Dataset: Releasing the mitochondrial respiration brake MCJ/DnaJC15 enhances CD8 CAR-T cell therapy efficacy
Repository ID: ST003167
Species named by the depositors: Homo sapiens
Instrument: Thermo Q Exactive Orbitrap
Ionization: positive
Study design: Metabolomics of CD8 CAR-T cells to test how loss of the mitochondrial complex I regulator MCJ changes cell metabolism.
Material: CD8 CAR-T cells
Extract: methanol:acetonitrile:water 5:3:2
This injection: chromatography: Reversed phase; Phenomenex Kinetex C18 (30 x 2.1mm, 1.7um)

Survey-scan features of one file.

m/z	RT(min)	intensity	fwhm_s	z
672.409	0.55	1.0e6	1	2
194.081	0.55	9.3e5	1	-
694.422	0.55	8.0e5	1	2
401.262	0.55	5.1e5	1	-
465.286	0.55	3.7e5	1	-
542.336	0.55	4.0e5	1	-
513.320	0.55	3.8e5	1	-
355.063	0.56	1.8e6	1	1
247.108	0.56	7.4e7	1	1
159.092	0.56	3.8e7	1	1
309.127	0.56	3.4e7	1	1
188.071	0.56	3.3e7	1	1
353.117	0.56	3.0e7	2	1
201.102	0.56	2.8e7	1	1
269.089	0.56	2.2e7	1	1
229.097	0.56	1.1e7	1	1
205.097	0.56	9.7e6	1	1
170.060	0.56	7.5e6	1	1
130.065	0.56	6.6e6	1	1
146.060	0.56	5.1e6	1	1
132.081	0.56	4.5e6	1	1
144.081	0.56	4.3e6	1	1
292.165	0.56	3.6e6	1	1
331.109	0.56	3.1e6	1	1
118.065	0.56	3.0e6	1	-
375.098	0.56	2.6e6	1	1
142.065	0.56	1.9e6	1	-
187.087	0.56	1.9e6	1	-
169.076	0.56	1.5e6	1	-
117.057	0.56	1.5e6	1	-
251.185	0.56	1.2e6	1	-
158.084	0.56	1.2e6	1	-
291.072	0.56	1.1e6	1	1
342.054	0.56	1.0e6	1	1
160.076	0.56	9.6e5	1	-
183.092	0.56	9.5e5	1	-
184.076	0.56	9.4e5	1	-
273.167	0.56	8.1e5	1	-
115.054	0.56	7.1e5	1	-
321.131	0.56	6.9e5	1	-
143.073	0.56	6.5e5	1	-
230.081	0.56	6.1e5	1	-
285.063	0.56	5.7e5	1	-
211.087	0.56	5.0e5	1	-
299.149	0.56	4.5e5	1	-
337.004	0.56	4.1e5	1	-
174.059	0.56	3.7e5	1	-
156.081	0.56	3.6e5	1	-
347.033	0.56	2.6e5	1	-
213.142	0.56	2.6e5	2	-
135.080	0.56	2.1e5	2	-
160.043	0.57	2.5e6	2	-
298.064	0.57	6.2e5	1	-
113.060	0.57	3.6e5	1	-
369.015	0.57	3.1e5	1	-
114.037	0.57	2.2e5	2	-
342.264	0.57	2.4e6	1	1
176.071	0.57	1.8e6	1	1
217.107	0.58	2.4e6	1	-
239.089	0.58	5.1e5	1	-
198.149	0.58	2.6e5	1	-
135.117	0.58	2.3e5	2	-
102.034	0.58	2.3e5	7	-
109.101	0.58	2.1e5	2	-
262.165	0.58	2.1e5	1	-
167.013	0.59	1.4e6	5	-
113.964	0.59	1.1e6	23	-
141.959	0.59	8.1e5	21	-
151.035	0.59	3.3e5	19	-
186.222	0.59	2.8e5	1	-
155.974	0.59	2.7e5	20	-
101.060	0.59	2.2e5	4	-
354.285	0.59	2.2e5	2	-
154.990	0.59	5.8e6	11	1
213.983	0.59	6.7e5	7	1
139.018	0.59	3.8e5	5	-
145.134	0.59	2.3e5	22	-
149.060	0.60	1.8e6	2	-
233.079	0.60	1.6e6	1	-
183.078	0.60	1.1e6	1	-
246.243	0.60	6.9e5	1	-
141.983	0.60	5.3e5	10	-
212.165	0.60	3.7e5	2	-
98.984	0.60	3.5e5	2	-
152.995	0.60	3.3e5	10	-
211.097	0.60	2.6e5	2	-
157.989	0.60	2.5e5	7	-
140.011	0.60	2.0e5	2	-
111.984	0.60	3.9e5	9	-
171.149	0.60	3.7e5	24	-
151.112	0.60	2.8e5	1	-
279.180	0.60	2.0e5	2	-
140.986	0.61	1.2e6	8	1
197.001	0.61	1.2e6	8	-
185.984	0.61	1.0e6	7	1
367.132	0.61	4.0e5	1	-
111.519	0.61	3.5e5	8	-
199.999	0.61	2.4e5	6	-
200.165	0.61	2.2e5	2	-
528.180	0.61	2.0e5	2	1
182.985	0.62	5.3e6	10	1
226.180	0.62	2.8e6	1	-
244.191	0.62	1.5e6	1	-
139.988	0.62	9.8e5	7	1
128.951	0.62	6.3e5	9	-
198.185	0.62	3.5e5	1	-
180.990	0.62	3.3e5	9	-
261.088	0.62	2.9e5	11	-
216.981	0.62	2.1e5	7	-
200.996	0.62	2.0e5	7	-
209.117	0.62	3.1e5	1	-
196.017	0.63	8.4e5	9	1
169.977	0.63	7.4e5	7	1
181.015	0.63	3.5e5	10	-
214.180	0.63	3.1e5	1	-
274.274	0.64	2.3e6	1	1
343.296	0.64	1.0e6	1	-
240.232	0.64	9.4e5	1	-
301.285	0.64	9.3e5	1	-
290.269	0.64	5.6e5	1	-
224.012	0.64	5.4e5	11	1
322.186	0.64	8.8e5	1	-
295.227	0.64	5.0e5	2	1
98.512	0.64	2.8e5	12	-
261.110	0.65	2.9e6	1	-
163.075	0.65	1.8e6	1	-
443.233	0.65	1.1e6	1	1
239.128	0.65	5.5e5	1	-
284.186	0.65	4.3e5	1	-
427.267	0.65	2.8e5	3	1
182.154	0.65	2.8e5	1	-
331.248	0.65	2.1e5	1	-
228.196	0.65	4.3e6	1	1
230.248	0.65	1.8e6	1	1
250.178	0.65	1.0e6	1	-
273.254	0.65	5.8e5	1	-
211.169	0.65	4.0e5	1	-
193.159	0.65	3.6e5	1	-
175.148	0.65	2.9e5	1	-
214.253	0.65	2.4e5	2	-
229.180	0.65	2.1e5	1	-
272.258	0.66	1.7e6	2	1
194.154	0.66	5.6e5	2	1
192.138	0.66	4.5e5	1	-
839.562	0.66	3.4e5	7	-
302.305	0.67	2.8e5	2	-
158.154	0.67	1.9e6	2	-
281.095	0.67	1.3e6	1	1
353.230	0.67	6.1e5	2	1
225.149	0.67	3.2e5	2	-
113.060	0.68	2.4e6	1	-
332.207	0.68	2.2e6	1	-
304.175	0.68	2.0e6	1	-
110.020	0.68	1.2e6	7	-
172.170	0.68	3.5e5	2	-
171.138	0.68	2.7e5	1	-
329.005	0.69	1.2e6	1	-
327.008	0.69	1.1e6	1	-
98.984	0.69	5.3e5	1	-
627.535	0.69	4.6e5	6	1
140.011	0.69	3.6e5	1	-
603.535	0.69	2.8e5	6	1
111.020	0.69	2.7e5	8	-
812.542	0.69	2.3e5	7	-
605.550	0.69	2.2e5	6	1
270.315	0.69	2.1e5	2	-
119.084	0.69	2.1e5	2	-
376.259	0.69	2.2e8	1	1
421.317	0.69	1.1e8	1	1
393.286	0.69	9.9e7	1	1
449.348	0.69	1.4e7	2	1
768.538	0.69	8.4e6	1	1
398.241	0.69	5.8e6	1	1
751.511	0.69	5.1e6	1	-
773.493	0.69	1.5e6	1	-
796.569	0.69	1.3e6	1	-
790.559	0.69	1.2e6	6	1
435.332	0.69	9.8e5	2	-
177.055	0.69	6.9e5	1	-
838.559	0.69	6.5e5	7	-
291.192	0.69	6.1e5	2	-
137.988	0.69	5.4e5	2	-
788.544	0.69	4.4e5	7	1
762.528	0.69	4.0e5	7	-
840.573	0.69	3.5e5	7	1
94.063	0.69	3.4e5	1	-
789.468	0.69	3.2e5	1	-
629.551	0.69	3.1e5	6	1
814.560	0.69	2.4e5	7	-
904.591	0.69	2.4e5	7	1
460.269	0.70	4.1e7	1	1
415.211	0.70	3.0e7	1	1
432.238	0.70	4.8e6	1	1
437.193	0.70	4.5e6	1	1
414.215	0.70	2.1e6	2	-
281.138	0.70	9.9e5	1	-
304.300	0.70	8.5e5	1	1
135.080	0.70	5.2e5	1	-
486.265	0.70	4.1e5	1	-
503.312	0.70	2.8e5	1	-
453.167	0.70	1.7e6	2	1
488.301	0.70	1.1e6	2	1
83.060	0.70	8.3e5	2	1
139.988	0.70	6.6e5	3	-
813.684	0.70	5.5e5	6	1
746.569	0.70	3.1e5	7	1
300.290	0.70	2.8e5	2	-
138.995	0.70	2.6e5	10	-
774.601	0.70	2.5e5	5	1
494.324	0.70	2.3e5	1	-
110.020	0.71	1.1e6	4	-
788.616	0.71	9.1e5	5	1
104.107	0.71	6.1e5	2	-
760.585	0.71	4.1e5	5	1
762.600	0.71	3.5e5	5	1
786.601	0.71	2.3e5	5	1
746.606	0.71	2.2e5	5	1
395.363	0.71	8.2e5	1	1
544.339	0.71	2.7e5	2	-
465.343	0.73	2.2e5	1	-
496.340	0.74	2.0e5	2	1
267.172	0.76	1.6e6	2	-
98.984	0.76	2.6e5	1	-
399.251	0.78	3.5e5	2	1
149.023	0.78	1.1e6	2	1
279.159	0.78	5.9e5	2	1
301.141	0.78	2.3e5	2	-
140.082	0.80	1.3e6	4	1
179.093	0.81	5.0e5	4	1
98.071	0.81	2.4e5	4	1
103.955	0.85	2.7e5	2	-
103.955	0.89	1.7e6	2	1
144.982	0.90	7.1e7	2	1
104.107	0.90	6.4e6	1	1
127.123	0.90	4.1e6	1	1
788.616	0.90	2.9e6	2	1
239.106	0.90	1.9e6	1	1
107.060	0.90	1.6e6	1	1
414.215	0.90	1.6e6	2	1
762.600	0.90	9.2e5	3	1
376.259	0.90	9.1e5	2	1
810.598	0.90	8.5e5	3	1
167.154	0.90	7.5e5	2	1
131.060	0.90	6.9e5	1	1
261.088	0.90	6.7e5	2	1
760.585	0.90	5.3e5	2	1
398.241	0.90	5.0e5	2	1
393.286	0.90	4.9e5	1	1
145.979	0.90	4.9e5	2	-
277.062	0.90	3.9e5	1	1
826.572	0.90	3.8e5	2	1
83.060	0.90	3.7e5	1	-
774.601	0.90	3.3e5	3	1
159.092	0.90	3.0e5	2	1
421.317	0.90	2.9e5	2	1
122.924	0.90	2.9e5	1	-
815.635	0.90	2.8e5	2	1
786.601	0.90	2.8e5	3	1
217.105	0.90	2.6e5	2	-
111.092	0.90	2.6e5	1	-
147.977	0.90	2.6e5	2	-
784.585	0.90	2.4e5	3	-
258.899	0.90	2.3e5	1	-
151.061	0.90	2.3e5	2	-
95.060	0.90	2.3e5	1	-
146.974	0.90	2.3e5	2	-
242.925	0.90	2.2e5	1	-
274.873	0.90	2.2e5	1	-
684.203	0.90	2.2e5	3	-
156.042	0.90	2.2e5	1	-
105.042	0.90	2.1e5	2	-
144.982	0.98	9.9e7	3	1
104.107	0.98	9.1e6	2	1
127.123	0.98	5.3e6	3	1
103.955	0.98	3.4e6	2	1
239.106	0.98	2.6e6	3	1
107.060	0.98	2.0e6	3	1
414.215	0.98	1.4e6	3	1
167.154	0.98	8.5e5	3	1
131.060	0.98	8.4e5	2	1
261.088	0.98	8.3e5	3	-
145.979	0.98	7.1e5	2	-
277.062	0.98	5.3e5	3	-
105.042	0.98	4.9e5	2	-
122.924	0.98	4.8e5	1	-
398.241	0.98	4.7e5	3	1
826.572	0.98	4.2e5	3	1
258.899	0.98	4.2e5	2	-
421.317	0.98	4.0e5	2	-
242.925	0.98	3.5e5	3	-
86.096	0.98	3.4e5	2	-
147.977	0.98	3.4e5	3	-
274.873	0.98	3.2e5	3	-
151.061	0.98	3.1e5	3	-
146.974	0.98	3.1e5	2	-
95.060	0.98	2.8e5	1	-
159.092	0.98	2.8e5	3	-
111.092	0.98	2.8e5	3	-
299.044	0.98	2.7e5	3	-
233.078	0.98	2.4e5	2	-
112.896	0.98	2.4e5	1	-
330.158	0.98	2.3e5	3	-
156.042	0.98	2.3e5	3	-
